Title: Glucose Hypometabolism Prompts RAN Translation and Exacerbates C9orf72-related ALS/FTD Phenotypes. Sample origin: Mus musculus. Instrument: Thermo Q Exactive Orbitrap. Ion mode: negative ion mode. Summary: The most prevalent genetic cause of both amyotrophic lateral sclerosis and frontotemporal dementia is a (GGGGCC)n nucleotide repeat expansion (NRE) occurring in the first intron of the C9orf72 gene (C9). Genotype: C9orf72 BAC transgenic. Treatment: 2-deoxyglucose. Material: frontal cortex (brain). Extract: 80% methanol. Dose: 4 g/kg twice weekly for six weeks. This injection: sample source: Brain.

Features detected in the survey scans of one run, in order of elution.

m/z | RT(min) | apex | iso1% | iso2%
116.934 | 2.13 | 5.7e4 | - | -
119.039 | 2.13 | 3.3e4 | - | -
195.139 | 2.13 | 2.9e4 | - | -
176.826 | 2.13 | 2.5e4 | - | -
119.001 | 2.13 | 2.3e4 | - | -
114.936 | 2.15 | 1.2e5 | - | -
274.980 | 2.15 | 1.1e5 | - | -
165.041 | 2.15 | 1.0e5 | - | -
225.062 | 2.15 | 5.2e4 | - | -
169.834 | 2.15 | 2.9e4 | - | -
233.046 | 2.17 | 2.8e5 | - | -
127.004 | 2.17 | 7.4e4 | - | -
125.900 | 2.17 | 3.6e4 | - | -
135.031 | 2.17 | 3.4e4 | - | -
236.096 | 2.20 | 3.1e4 | - | -
293.176 | 2.22 | 1.5e5 | 18 | -
383.228 | 2.22 | 8.8e4 | 19 | -
166.018 | 2.22 | 4.1e4 | - | -
297.147 | 2.22 | 3.8e4 | - | -
119.031 | 2.22 | 2.8e4 | - | -
114.936 | 2.24 | 1.1e5 | - | -
193.087 | 2.24 | 2.2e4 | - | -
119.039 | 2.28 | 4.5e4 | - | -
201.149 | 2.28 | 4.0e4 | - | -
128.039 | 2.28 | 2.8e4 | - | -
244.138 | 2.28 | 2.7e4 | - | -
231.160 | 2.28 | 2.4e4 | - | -
174.829 | 2.35 | 7.2e4 | - | -
255.010 | 2.35 | 2.7e4 | - | -
125.900 | 2.37 | 2.9e4 | - | -
187.134 | 2.39 | 5.6e4 | - | -
213.150 | 2.39 | 2.3e4 | - | -
118.993 | 2.41 | 3.3e4 | - | -
280.957 | 2.41 | 2.3e4 | - | -
162.982 | 2.43 | 9.5e4 | - | -
349.002 | 2.45 | 2.5e5 | 17 | 4
227.041 | 2.45 | 6.7e4 | - | -
215.129 | 2.45 | 3.8e4 | - | -
114.936 | 2.48 | 9.6e4 | - | -
217.144 | 2.48 | 2.7e4 | - | -
119.030 | 2.48 | 2.7e4 | - | -
351.217 | 2.50 | 7.9e4 | 19 | -
150.056 | 2.50 | 7.0e4 | - | -
229.144 | 2.50 | 3.8e4 | - | -
144.045 | 2.52 | 1.1e5 | - | -
199.134 | 2.52 | 4.7e4 | - | -
209.095 | 2.52 | 2.2e4 | - | -
173.118 | 2.54 | 1.4e5 | 11 | -
105.960 | 2.54 | 1.1e5 | - | -
148.061 | 2.54 | 4.5e4 | - | -
363.018 | 2.56 | 8.2e4 | 22 | -
276.931 | 2.61 | 2.8e4 | - | -
127.004 | 2.63 | 5.7e4 | - | -
125.900 | 2.63 | 3.2e4 | - | -
221.082 | 2.63 | 2.2e4 | - | -
201.113 | 2.65 | 6.9e4 | - | -
329.190 | 2.65 | 5.6e4 | - | -
230.997 | 2.67 | 5.5e4 | - | -
177.092 | 2.67 | 2.5e4 | - | -
119.030 | 2.67 | 2.5e4 | - | -
512.268 | 2.69 | 3.5e4 | 30 | -
203.129 | 2.69 | 2.5e4 | - | -
327.120 | 2.69 | 2.4e4 | - | -
122.061 | 2.72 | 3.6e4 | - | -
136.040 | 2.74 | 1.9e5 | 10 | -
108.045 | 2.74 | 1.5e5 | 5 | -
118.918 | 2.76 | 2.1e5 | - | -
200.986 | 2.76 | 1.0e5 | - | -
187.007 | 2.76 | 5.2e4 | - | -
239.032 | 2.78 | 2.0e5 | 7 | -
213.026 | 2.78 | 6.9e4 | - | -
277.123 | 2.78 | 4.6e4 | - | -
136.077 | 2.78 | 2.3e4 | - | -
149.001 | 2.80 | 2.9e4 | - | -
163.076 | 2.85 | 2.6e4 | - | -
125.900 | 2.85 | 2.5e4 | - | -
277.156 | 2.87 | 3.5e4 | - | -
329.233 | 2.87 | 3.1e4 | - | -
175.025 | 2.87 | 2.2e4 | - | -
353.233 | 2.89 | 6.8e4 | 22 | -
303.138 | 2.89 | 6.6e4 | - | -
185.118 | 2.89 | 4.3e4 | - | -
168.103 | 2.89 | 3.2e4 | - | -
242.176 | 2.91 | 2.8e5 | 14 | -
159.102 | 2.91 | 1.3e5 | - | -
129.092 | 2.91 | 1.1e5 | - | -
241.073 | 2.91 | 6.5e4 | - | -
243.171 | 2.91 | 6.0e4 | - | -
369.228 | 2.91 | 5.1e4 | 20 | -
144.992 | 2.91 | 5.0e4 | - | -
189.113 | 2.91 | 4.7e4 | - | -
201.150 | 2.91 | 3.0e4 | - | -
167.119 | 2.91 | 2.3e4 | - | -
321.095 | 2.94 | 1.2e5 | - | -
596.287 | 2.94 | 4.8e4 | 40 | -
183.102 | 2.94 | 3.0e4 | - | -
211.097 | 2.94 | 2.8e4 | - | -
510.253 | 2.94 | 2.2e4 | - | -
145.087 | 2.96 | 1.9e5 | - | -
148.040 | 2.96 | 8.1e4 | - | -
228.160 | 2.96 | 4.0e4 | - | -
175.097 | 2.96 | 3.5e4 | - | -
188.039 | 2.96 | 2.6e4 | - | -
195.906 | 2.96 | 2.5e4 | - | -
122.025 | 3.00 | 1.8e5 | - | -
143.915 | 3.00 | 6.5e4 | - | -
119.030 | 3.00 | 3.1e4 | - | -
185.028 | 3.05 | 1.0e5 | - | -
207.012 | 3.09 | 5.3e4 | - | -
135.031 | 3.09 | 3.7e4 | - | -
153.103 | 3.09 | 2.4e4 | - | -
113.017 | 3.11 | 9.5e4 | - | -
114.936 | 3.11 | 8.2e4 | - | -
199.061 | 3.11 | 5.5e4 | - | -
194.906 | 3.13 | 1.6e5 | - | -
356.103 | 3.13 | 6.0e4 | - | -
340.924 | 3.13 | 5.4e4 | - | -
204.970 | 3.13 | 4.9e4 | - | -
246.981 | 3.13 | 4.3e4 | - | -
263.012 | 3.13 | 2.1e4 | - | -
216.033 | 3.15 | 2.1e5 | 11 | -
112.952 | 3.15 | 8.8e4 | - | -
422.927 | 3.15 | 2.3e4 | - | -
211.010 | 3.18 | 1.2e5 | - | -
112.821 | 3.18 | 8.9e4 | - | -
111.020 | 3.22 | 2.5e5 | - | -
112.998 | 3.22 | 1.6e5 | - | -
183.066 | 3.22 | 3.1e4 | - | -
165.055 | 3.24 | 6.5e4 | - | -
175.989 | 3.24 | 3.9e4 | - | -
264.934 | 3.28 | 5.7e4 | - | -
101.002 | 3.28 | 4.5e4 | - | -
118.969 | 3.28 | 3.8e4 | - | -
194.082 | 3.28 | 3.5e4 | - | -
182.046 | 3.30 | 2.1e5 | 15 | -
172.991 | 3.30 | 1.9e5 | - | -
213.964 | 3.30 | 1.3e5 | - | -
152.978 | 3.30 | 1.2e5 | - | -
201.918 | 3.30 | 4.0e4 | - | -
112.979 | 3.32 | 3.2e5 | - | -
134.895 | 3.32 | 1.2e5 | - | -
197.963 | 3.32 | 1.2e5 | - | -
285.031 | 3.32 | 7.4e4 | - | -
210.962 | 3.32 | 4.0e4 | - | -
234.981 | 3.32 | 3.8e4 | - | -
112.993 | 3.34 | 2.2e5 | - | -
170.944 | 3.34 | 5.1e4 | - | -
154.974 | 3.34 | 4.2e4 | - | -
112.821 | 3.38 | 1.6e5 | - | -
122.022 | 3.38 | 5.0e4 | - | -
139.051 | 3.38 | 3.8e4 | - | -
112.857 | 3.40 | 7.7e4 | - | -
113.008 | 3.40 | 2.9e4 | - | -
193.108 | 3.40 | 2.6e4 | - | -
111.045 | 3.42 | 2.8e4 | - | -
181.062 | 3.44 | 1.1e5 | - | -
127.004 | 3.44 | 6.0e4 | - | -
119.069 | 3.44 | 2.4e4 | - | -
97.029 | 3.44 | 2.4e4 | - | -
271.057 | 3.47 | 4.3e4 | - | -
258.921 | 3.47 | 2.9e4 | - | -
204.970 | 3.49 | 5.0e4 | - | -
125.900 | 3.49 | 3.9e4 | - | -
127.076 | 3.49 | 2.3e4 | - | -
164.891 | 3.51 | 8.4e4 | - | -
136.892 | 3.51 | 5.4e4 | - | -
144.975 | 3.51 | 2.1e4 | - | -
160.897 | 3.53 | 2.3e5 | - | -
122.025 | 3.53 | 2.0e5 | - | -
120.901 | 3.53 | 1.5e5 | - | -
224.894 | 3.53 | 6.2e4 | - | -
222.897 | 3.53 | 5.6e4 | - | -
355.076 | 3.53 | 3.1e4 | - | -
193.050 | 3.53 | 2.2e4 | - | -
162.894 | 3.55 | 2.3e5 | - | -
287.002 | 3.55 | 9.8e4 | - | -
174.829 | 3.55 | 4.7e4 | - | -
304.078 | 3.55 | 2.9e4 | - | -
441.224 | 3.55 | 2.6e4 | - | -
241.083 | 3.57 | 1.7e5 | - | -
301.104 | 3.57 | 1.5e5 | 15 | -
354.105 | 3.57 | 8.0e4 | - | -
113.151 | 3.57 | 4.4e4 | - | -
277.059 | 3.59 | 5.5e4 | - | -
198.954 | 3.59 | 2.3e4 | - | -
199.007 | 3.65 | 3.9e4 | - | -
152.046 | 3.65 | 2.3e4 | - | -
186.113 | 3.68 | 4.0e4 | - | -
117.929 | 3.68 | 2.5e4 | - | -
174.023 | 3.68 | 2.2e4 | - | -
239.060 | 3.72 | 2.1e4 | - | -
141.092 | 3.74 | 2.6e4 | - | -
205.035 | 3.79 | 9.9e4 | - | -
149.060 | 3.81 | 2.2e4 | - | -
113.036 | 3.83 | 7.3e4 | - | -
171.012 | 3.90 | 2.6e4 | - | -
119.030 | 3.90 | 2.6e4 | - | -
98.949 | 3.92 | 2.5e4 | - | -
175.025 | 3.92 | 2.2e4 | - | -
98.025 | 3.94 | 1.2e5 | - | -
248.079 | 3.94 | 4.1e4 | - | -
188.986 | 3.97 | 1.8e5 | 7 | -
129.030 | 3.97 | 1.2e5 | - | -
164.035 | 3.97 | 4.5e4 | - | -
308.100 | 3.99 | 4.0e4 | - | -
135.031 | 3.99 | 3.5e4 | - | -
236.093 | 4.01 | 4.1e4 | - | -
143.991 | 4.01 | 3.3e4 | - | -
276.931 | 4.03 | 2.3e4 | - | -
159.066 | 4.06 | 9.9e4 | - | -
202.108 | 4.06 | 4.9e4 | - | -
87.020 | 4.10 | 9.1e4 | - | -
125.900 | 4.12 | 2.9e4 | - | -
134.025 | 4.12 | 2.7e4 | - | -
112.982 | 4.17 | 2.7e4 | - | -
206.082 | 4.19 | 3.1e4 | - | -
125.900 | 4.28 | 3.8e4 | - | -
165.055 | 4.35 | 5.9e4 | - | -
159.030 | 4.35 | 4.5e4 | - | -
119.030 | 4.37 | 2.8e4 | - | -
168.999 | 4.37 | 2.8e4 | - | -
142.996 | 4.39 | 3.5e4 | - | -
122.072 | 4.39 | 2.8e4 | - | -
253.093 | 4.39 | 2.2e4 | - | -
222.026 | 4.42 | 2.9e4 | - | -
193.072 | 4.46 | 9.9e4 | 9 | -
125.900 | 4.46 | 3.5e4 | - | -
166.051 | 4.48 | 2.1e5 | 10 | -
261.134 | 4.48 | 4.0e4 | - | -
133.050 | 4.51 | 4.9e4 | - | -
290.063 | 4.51 | 4.7e4 | - | -
287.088 | 4.53 | 1.4e5 | 12 | -
172.098 | 4.53 | 5.3e4 | - | -
227.067 | 4.55 | 2.2e5 | 11 | -
263.044 | 4.55 | 6.8e4 | - | -
161.064 | 4.55 | 2.3e4 | - | -
242.013 | 4.57 | 3.4e4 | - | -
265.041 | 4.60 | 2.5e4 | - | -
111.016 | 4.62 | 4.6e4 | - | -
256.996 | 4.64 | 2.3e4 | - | -
161.045 | 4.66 | 1.3e5 | - | -
151.012 | 4.66 | 6.0e4 | - | -
183.066 | 4.66 | 3.6e4 | - | -
83.014 | 4.68 | 1.7e5 | - | -
193.023 | 4.68 | 8.4e4 | - | -
133.992 | 4.68 | 3.7e4 | - | -
199.019 | 4.68 | 2.8e4 | - | -
197.022 | 4.71 | 7.7e4 | - | -
112.017 | 4.71 | 6.6e4 | - | -
132.868 | 4.71 | 2.9e4 | - | -
176.826 | 4.71 | 2.7e4 | - | -
170.833 | 4.73 | 3.5e5 | - | -
168.836 | 4.73 | 2.3e5 | - | -
172.830 | 4.73 | 2.1e5 | 10 | 37
132.982 | 4.73 | 5.9e4 | - | -
110.988 | 4.73 | 3.4e4 | - | -
162.077 | 4.73 | 2.5e4 | - | -
145.050 | 4.75 | 2.6e5 | 6 | -
295.068 | 4.75 | 7.5e4 | - | -
197.852 | 4.75 | 2.8e4 | - | -
195.855 | 4.77 | 2.7e4 | - | -
203.092 | 4.79 | 5.7e4 | - | -
114.936 | 4.82 | 1.1e5 | - | -
192.066 | 4.82 | 5.3e4 | - | -
119.039 | 4.82 | 3.9e4 | - | -
147.066 | 4.82 | 3.7e4 | - | -
112.982 | 4.82 | 2.1e4 | - | -
277.110 | 4.84 | 3.1e4 | - | -
349.002 | 4.84 | 3.1e4 | - | -
315.106 | 4.88 | 3.8e4 | - | -
135.031 | 4.88 | 3.3e4 | - | -
220.065 | 4.90 | 4.4e4 | - | -
159.102 | 4.93 | 5.7e4 | - | -
147.946 | 4.93 | 4.9e4 | - | -
248.186 | 4.99 | 3.2e4 | - | -
333.007 | 5.01 | 7.8e4 | - | -
125.900 | 5.01 | 5.1e4 | - | -
381.009 | 5.03 | 2.7e4 | - | -
237.091 | 5.07 | 4.1e4 | - | -
105.017 | 5.07 | 2.5e4 | - | -
364.106 | 5.07 | 2.4e4 | - | -
262.955 | 5.07 | 2.2e4 | - | -
158.118 | 5.07 | 2.2e4 | - | -
201.124 | 5.10 | 4.5e4 | - | -
134.894 | 5.10 | 3.6e4 | - | -
138.987 | 5.10 | 3.6e4 | - | -
125.900 | 5.12 | 5.7e4 | - | -
205.035 | 5.12 | 5.1e4 | - | -
119.030 | 5.12 | 4.2e4 | - | -
530.279 | 5.14 | 5.6e4 | - | -
326.171 | 5.14 | 3.2e4 | - | -
122.022 | 5.14 | 3.2e4 | - | -
446.069 | 5.14 | 2.9e4 | - | -
326.056 | 5.14 | 2.7e4 | - | -
175.061 | 5.14 | 2.4e4 | - | -
366.015 | 5.16 | 1.6e5 | - | -
188.093 | 5.16 | 1.2e5 | - | -
116.928 | 5.16 | 1.2e5 | - | -
409.117 | 5.16 | 5.7e4 | - | -
324.048 | 5.16 | 3.9e4 | - | -
504.221 | 5.16 | 3.8e4 | - | -
104.035 | 5.16 | 3.7e4 | - | -
302.052 | 5.16 | 3.6e4 | - | -
133.052 | 5.16 | 2.8e4 | - | -
127.897 | 5.16 | 2.7e4 | - | -
391.021 | 5.16 | 2.2e4 | - | -
81.529 | 5.17 | 2.0e5 | - | -
105.019 | 5.17 | 1.1e5 | - | -
157.050 | 5.17 | 9.8e4 | - | -
128.933 | 5.17 | 7.8e4 | - | -
816.256 | 5.17 | 3.6e4 | - | -
169.050 | 5.17 | 3.3e4 | - | -
455.189 | 5.17 | 3.0e4 | - | -
141.011 | 5.17 | 2.9e4 | - | -
272.057 | 5.17 | 2.7e4 | - | -
188.002 | 5.17 | 2.7e4 | - | -
305.066 | 5.19 | 3.0e5 | 14 | -
330.089 | 5.19 | 2.6e5 | - | -
267.086 | 5.19 | 2.3e5 | - | -
134.041 | 5.19 | 1.6e5 | - | -
430.095 | 5.19 | 1.3e5 | - | -
809.271 | 5.19 | 1.2e5 | - | -
352.106 | 5.19 | 9.3e4 | - | -
149.028 | 5.19 | 7.3e4 | - | -
302.084 | 5.19 | 5.1e4 | - | -
424.089 | 5.19 | 4.9e4 | - | -
466.102 | 5.19 | 4.3e4 | - | -
133.014 | 5.19 | 3.3e4 | - | -
266.205 | 5.19 | 2.7e4 | - | -
326.136 | 5.21 | 1.7e5 | - | -
638.162 | 5.21 | 1.1e5 | - | -
326.142 | 5.21 | 9.5e4 | - | -
134.087 | 5.21 | 8.3e4 | - | -
134.054 | 5.21 | 7.3e4 | - | -
309.096 | 5.21 | 7.0e4 | 29 | -
394.033 | 5.21 | 3.1e4 | - | -
138.030 | 5.21 | 3.0e4 | - | -
112.052 | 5.23 | 3.5e5 | - | -
81.530 | 5.23 | 2.2e5 | - | -
116.972 | 5.23 | 1.3e5 | - | -
288.072 | 5.23 | 1.2e5 | - | -
107.036 | 5.23 | 1.1e5 | - | -
370.074 | 5.23 | 9.5e4 | - | -
380.083 | 5.23 | 8.7e4 | - | -
122.033 | 5.23 | 6.2e4 | - | -
83.025 | 5.23 | 5.7e4 | - | -
441.119 | 5.23 | 5.6e4 | - | -
328.063 | 5.23 | 5.4e4 | - | -
238.108 | 5.23 | 4.6e4 | - | -
292.085 | 5.23 | 4.0e4 | - | -
132.030 | 5.23 | 3.5e4 | - | -
181.050 | 5.23 | 3.0e4 | - | -
408.100 | 5.23 | 2.9e4 | - | -
808.269 | 5.25 | 2.8e5 | - | -
126.936 | 5.25 | 1.8e5 | - | -
128.933 | 5.25 | 1.3e5 | - | -
636.163 | 5.25 | 1.1e5 | - | -
364.066 | 5.25 | 9.9e4 | - | -
124.004 | 5.25 | 8.8e4 | - | -
237.124 | 5.25 | 8.5e4 | - | -
807.272 | 5.25 | 8.2e4 | - | -
555.167 | 5.25 | 8.0e4 | - | -
498.141 | 5.25 | 6.6e4 | - | -
331.089 | 5.25 | 5.2e4 | - | -
436.195 | 5.25 | 5.1e4 | - | -
332.061 | 5.25 | 4.5e4 | - | -
615.189 | 5.25 | 4.5e4 | - | -
197.057 | 5.25 | 4.3e4 | - | -
153.056 | 5.25 | 4.2e4 | - | -
152.072 | 5.25 | 4.1e4 | - | -
477.177 | 5.25 | 3.5e4 | - | -
231.044 | 5.27 | 1.2e5 | - | -
231.135 | 5.27 | 7.1e4 | - | -
350.071 | 5.27 | 6.6e4 | - | -
185.056 | 5.27 | 6.3e4 | - | -
559.182 | 5.27 | 6.1e4 | - | -
173.045 | 5.27 | 5.4e4 | - | -
810.274 | 5.27 | 4.3e4 | - | -
623.175 | 5.27 | 4.1e4 | - | -
148.044 | 5.27 | 3.8e4 | - | -
639.161 | 5.27 | 3.7e4 | - | -
445.147 | 5.27 | 3.6e4 | - | -
325.306 | 5.27 | 3.3e4 | - | -
326.922 | 5.27 | 2.9e4 | - | -
637.159 | 5.29 | 3.6e5 | - | -
408.113 | 5.29 | 3.2e5 | - | -
384.151 | 5.29 | 8.3e4 | - | -
313.090 | 5.29 | 4.9e4 | - | -
424.077 | 5.29 | 3.9e4 | - | -
593.207 | 5.29 | 3.1e4 | - | -
326.181 | 5.29 | 2.7e4 | - | -
178.051 | 5.31 | 2.0e5 | - | -
134.007 | 5.31 | 8.8e4 | - | -
134.051 | 5.31 | 8.4e4 | - | -
125.900 | 5.31 | 6.3e4 | - | -
356.121 | 5.31 | 4.9e4 | - | -
95.025 | 5.31 | 3.7e4 | - | -
201.113 | 5.31 | 3.6e4 | - | -
113.061 | 5.31 | 3.6e4 | - | -
119.039 | 5.31 | 3.5e4 | - | -
